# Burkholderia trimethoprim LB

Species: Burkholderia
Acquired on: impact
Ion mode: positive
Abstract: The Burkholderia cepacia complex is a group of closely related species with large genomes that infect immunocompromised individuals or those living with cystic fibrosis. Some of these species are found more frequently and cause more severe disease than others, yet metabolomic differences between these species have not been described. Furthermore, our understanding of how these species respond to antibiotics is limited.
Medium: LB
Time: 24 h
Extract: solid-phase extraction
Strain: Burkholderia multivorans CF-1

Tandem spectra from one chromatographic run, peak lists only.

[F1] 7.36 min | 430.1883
[70.066,11], [84.081,8], [116.070,7], [259.124,5], [272.135,18], [310.150,21], [345.668,10], [394.197,21], [430.185,100]

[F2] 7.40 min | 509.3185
[70.065,14], [116.071,4], [250.143,28], [281.151,10], [282.168,100], [283.171,12], [326.206,6]

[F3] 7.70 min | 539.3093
[70.065,11], [116.070,9], [134.082,9], [266.211,7], [277.116,11], [294.166,13], [357.139,5], [539.306,100]

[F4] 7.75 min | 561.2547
[70.066,4], [116.071,5], [294.168,100], [561.253,23]

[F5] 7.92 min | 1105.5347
[553.288,1], [1105.531,100]

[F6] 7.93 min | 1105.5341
[1105.533,100]

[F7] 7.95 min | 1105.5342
[1105.531,100]

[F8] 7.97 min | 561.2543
[70.065,14], [116.071,7], [235.120,6], [394.196,6], [441.214,9], [441.717,5], [525.260,18], [525.763,11], [561.252,100]

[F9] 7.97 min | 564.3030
[70.066,7], [116.072,6], [262.106,6], [303.208,23], [345.219,7], [371.197,15], [504.270,5], [561.751,7], [562.254,13], [564.303,100]

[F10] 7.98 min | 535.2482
[70.066,8], [116.072,5], [212.062,11], [213.070,100], [214.074,12], [235.119,9], [535.246,25]

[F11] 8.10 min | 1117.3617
[570.172,100], [571.176,25], [572.171,13], [1117.352,4]

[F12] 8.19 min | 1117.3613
[570.174,100], [571.177,26], [572.172,13], [1117.356,5]

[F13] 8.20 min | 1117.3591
[570.173,100], [571.177,26], [572.172,14], [1117.355,4]

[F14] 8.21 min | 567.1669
[107.051,12], [140.107,12], [176.129,16], [227.139,17], [277.122,23], [508.176,16], [524.189,23], [526.121,17], [548.191,55], [549.194,32], [567.164,100]

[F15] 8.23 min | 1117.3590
[570.173,100], [571.176,26], [572.171,13], [1117.359,5]

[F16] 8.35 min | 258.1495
[158.060,17], [159.067,13], [162.054,5], [184.076,17], [198.093,9], [258.149,100]

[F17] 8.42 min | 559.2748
[70.066,14], [263.140,5], [264.138,6], [295.164,9], [360.193,12], [361.195,5], [366.169,5], [473.263,9], [557.220,7], [559.273,100]

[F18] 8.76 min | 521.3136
[70.065,4], [105.034,52], [106.037,4], [110.072,18], [162.102,4], [166.062,5], [207.124,6], [235.119,94], [236.121,12], [281.085,3], [314.063,4], [331.065,5], [346.089,7], [521.312,100]

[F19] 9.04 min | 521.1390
[70.066,5], [105.034,24], [110.071,5], [116.069,4], [235.119,34], [236.123,5], [281.084,37], [282.086,7], [314.064,47], [315.069,14], [317.087,4], [330.058,8], [331.066,42], [332.072,14], [346.090,67], [347.092,23], [521.137,100]

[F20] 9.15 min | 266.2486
[84.081,100], [85.084,7], [103.054,6], [131.049,15], [266.249,11]

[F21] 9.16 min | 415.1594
[97.064,5], [140.003,32], [142.000,28], [153.128,23], [154.130,5], [182.153,14], [186.009,30], [188.006,32], [200.165,18], [210.149,18], [228.160,100], [229.163,20], [243.031,17], [245.027,15], [415.157,6]

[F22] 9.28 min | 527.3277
[256.170,100], [257.174,17], [272.165,58], [273.168,9]

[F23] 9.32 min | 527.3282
[256.170,100], [257.173,17], [272.165,56], [273.168,10]

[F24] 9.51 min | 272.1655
[118.066,4], [130.067,7], [144.082,6], [172.076,12], [173.083,13], [174.090,3], [184.076,6], [186.091,4], [198.092,12], [212.106,6], [272.165,100]

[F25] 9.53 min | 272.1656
[130.065,7], [144.081,9], [172.075,10], [173.084,14], [184.075,10], [198.092,9], [212.106,8], [226.123,5], [272.165,100]

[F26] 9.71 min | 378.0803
[209.129,3], [261.061,8], [272.053,100], [273.056,21], [274.052,4], [288.048,3], [292.203,4], [300.048,23], [301.051,5], [302.186,4], [317.051,33], [318.053,6], [360.069,25], [361.072,4], [376.259,24], [378.079,82]

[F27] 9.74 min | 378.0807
[209.128,4], [261.061,10], [272.053,100], [273.056,20], [274.050,4], [288.049,4], [292.202,7], [300.049,27], [301.052,6], [302.188,4], [317.051,36], [318.055,7], [360.069,28], [361.072,7], [376.260,27], [378.079,93]

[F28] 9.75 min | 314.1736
[186.093,5], [314.173,100]

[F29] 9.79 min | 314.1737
[202.089,3], [314.172,100]

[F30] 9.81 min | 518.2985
[120.081,12], [218.191,100], [219.194,17], [301.114,5], [518.297,53]

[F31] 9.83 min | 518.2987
[120.081,12], [167.056,3], [218.190,100], [219.194,15], [301.115,4], [518.296,37]

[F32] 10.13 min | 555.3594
[270.185,100], [271.189,18], [286.180,82], [287.183,15]

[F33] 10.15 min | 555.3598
[270.185,100], [271.189,20], [286.180,77], [287.183,13]

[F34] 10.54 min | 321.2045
[120.080,3], [167.144,4], [303.194,18], [321.204,100]

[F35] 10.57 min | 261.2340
[80.049,5], [94.065,9], [108.081,6], [136.100,5], [161.107,5], [175.124,7], [176.130,20], [206.192,5], [261.232,100]

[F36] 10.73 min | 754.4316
[84.081,6], [437.194,13], [678.413,59], [679.417,31], [754.428,100]

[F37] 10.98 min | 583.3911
[284.201,100], [285.204,20], [300.196,57], [301.199,11]

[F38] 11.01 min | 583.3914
[284.201,100], [285.204,20], [300.196,57], [301.199,11]

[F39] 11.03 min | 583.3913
[284.201,100], [285.204,20], [300.196,56], [301.200,11]

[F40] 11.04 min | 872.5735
[306.183,100], [307.187,19], [324.193,5], [589.375,20], [590.379,9]

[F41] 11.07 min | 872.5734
[306.183,100], [307.186,20], [324.195,5], [589.375,17], [590.378,8]

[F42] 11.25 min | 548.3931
[263.162,28], [264.164,3], [285.144,9], [308.220,100], [309.224,15]

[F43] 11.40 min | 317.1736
[103.055,3], [120.081,72], [155.143,4], [166.087,49], [317.172,100]

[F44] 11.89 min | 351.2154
[333.205,41], [334.206,5], [351.215,100]

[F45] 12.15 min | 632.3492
[167.034,8], [167.143,8], [185.044,3], [307.190,22], [308.194,6], [327.193,4], [329.172,100], [330.176,13], [335.169,4], [347.183,17], [479.254,16], [479.755,10], [480.257,3]

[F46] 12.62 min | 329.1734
[130.066,5], [144.079,6], [172.076,11], [173.083,14], [176.071,7], [184.076,6], [198.091,10], [212.107,5], [329.173,100]

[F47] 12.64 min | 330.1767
[172.076,14], [173.084,17], [198.091,13], [328.227,100], [330.177,46]

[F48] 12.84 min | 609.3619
[290.188,10], [551.359,6], [609.359,100]

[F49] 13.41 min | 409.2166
[134.060,7], [138.001,4], [148.077,16], [156.012,6], [260.201,100], [261.205,19], [377.190,6]

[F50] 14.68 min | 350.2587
[71.086,9], [95.086,17], [112.028,37], [112.991,10], [131.002,100], [149.013,23], [223.049,13], [231.143,10], [239.238,10], [264.234,12], [295.195,63], [296.200,13], [313.205,56], [313.275,11], [331.216,32], [350.257,89]

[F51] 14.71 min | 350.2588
[95.086,17], [112.029,52], [112.992,12], [131.002,92], [149.013,24], [223.050,21], [295.193,66], [296.197,16], [313.206,50], [313.275,12], [314.210,13], [331.215,35], [350.257,100]

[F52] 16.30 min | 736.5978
[245.158,3], [378.289,25], [378.791,12], [379.291,4], [381.297,100], [382.300,19], [557.441,11], [557.943,8], [558.444,3]

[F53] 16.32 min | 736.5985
[378.289,27], [378.792,13], [379.293,4], [381.297,100], [382.301,18], [557.442,12], [557.944,9], [558.445,3]

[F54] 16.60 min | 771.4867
[253.176,6], [315.104,37], [316.107,8], [479.370,22], [625.422,8], [771.484,100]

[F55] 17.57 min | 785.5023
[267.193,9], [315.105,34], [333.114,4], [493.385,17], [639.442,6], [785.498,100]

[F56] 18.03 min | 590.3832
[244.206,70], [245.210,12], [262.217,33], [263.220,8], [284.199,3], [311.160,8], [329.172,74], [330.178,11], [340.223,12], [385.199,4], [590.381,100]

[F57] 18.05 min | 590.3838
[146.096,3], [244.206,46], [245.210,8], [262.217,26], [263.219,5], [311.162,7], [329.172,53], [330.177,10], [340.223,10], [590.380,100]

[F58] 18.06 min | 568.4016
[146.096,3], [167.033,4], [206.189,6], [232.208,7], [244.207,9], [245.209,4], [262.217,100], [263.220,13], [289.182,8], [568.397,18]

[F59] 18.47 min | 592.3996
[105.034,11], [106.066,5], [246.223,55], [247.225,9], [264.234,15], [311.162,7], [329.173,50], [330.175,13], [342.240,15], [592.398,100]

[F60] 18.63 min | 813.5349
[169.047,3], [267.195,3], [295.225,7], [315.104,43], [316.108,6], [333.116,5], [413.248,2], [441.281,3], [521.417,18], [522.420,7], [559.309,3], [587.339,6], [667.475,5], [668.478,2], [813.530,100]
